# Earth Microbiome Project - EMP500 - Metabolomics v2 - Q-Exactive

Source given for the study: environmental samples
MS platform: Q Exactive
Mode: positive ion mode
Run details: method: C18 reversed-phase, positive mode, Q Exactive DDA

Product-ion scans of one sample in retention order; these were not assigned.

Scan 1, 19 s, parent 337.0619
337.062: 100
204.024: 29
132.003: 17
279.056: 17
203.077: 13
175.045: 8
138.053: 7
247.067: 6
217.056: 6
178.008: 6

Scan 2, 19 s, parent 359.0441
359.044: 100
269.048: 46
199.991: 16
287.059: 14
204.024: 13
301.038: 12
255.033: 9
132.003: 8
62.982: 8
257.048: 7

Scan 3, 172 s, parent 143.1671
143.167: 100
120.024: 40
60.081: 22
97.008: 13
102.013: 4
114.115: 3
58.066: 3
59.073: 2
78.997: 1
79.018: 1

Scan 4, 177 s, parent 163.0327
163.033: 100
105.034: 22
139.982: 18
116.966: 12
136.021: 7
140.029: 4
158.834: 3

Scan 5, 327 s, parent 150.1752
150.175: 100
67.935: 13
60.081: 13
106.037: 10
140.951: 9
144.983: 6

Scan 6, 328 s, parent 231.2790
231.279: 100
58.066: 15
62.061: 5
192.913: 3
164.914: 3
65.032: 3
155.112: 3
105.007: 3
137.827: 3
59.069: 2

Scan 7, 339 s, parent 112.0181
70.942: 100
88.952: 79
89.002: 49
98.007: 28
106.963: 27
62.009: 3

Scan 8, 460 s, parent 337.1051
64.978: 100
337.104: 29
200.953: 13
173.838: 4
114.033: 4

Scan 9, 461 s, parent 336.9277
64.978: 100
200.952: 12
333.728: 4

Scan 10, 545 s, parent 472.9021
361.192: 100
64.978: 89
200.952: 72
305.131: 42
417.254: 25
249.067: 22
57.070: 12
430.240: 5
90.977: 5
336.414: 5

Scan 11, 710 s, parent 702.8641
226.952: 100
158.964: 64
90.977: 53
362.926: 12
294.939: 5

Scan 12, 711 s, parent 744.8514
200.952: 100
64.978: 45
336.927: 23
158.964: 7
226.951: 6
90.977: 4
404.915: 4

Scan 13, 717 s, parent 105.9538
97.008: 100
64.928: 52
78.997: 13
99.003: 11
60.987: 6

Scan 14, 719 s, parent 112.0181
70.942: 100
88.952: 70
89.002: 61
98.007: 30
106.963: 21

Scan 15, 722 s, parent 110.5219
87.004: 100
88.004: 20
77.999: 19
97.010: 8
96.009: 6
90.948: 4
72.937: 4

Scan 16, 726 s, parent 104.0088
97.008: 100
62.929: 35
78.997: 14
99.003: 10
60.987: 5
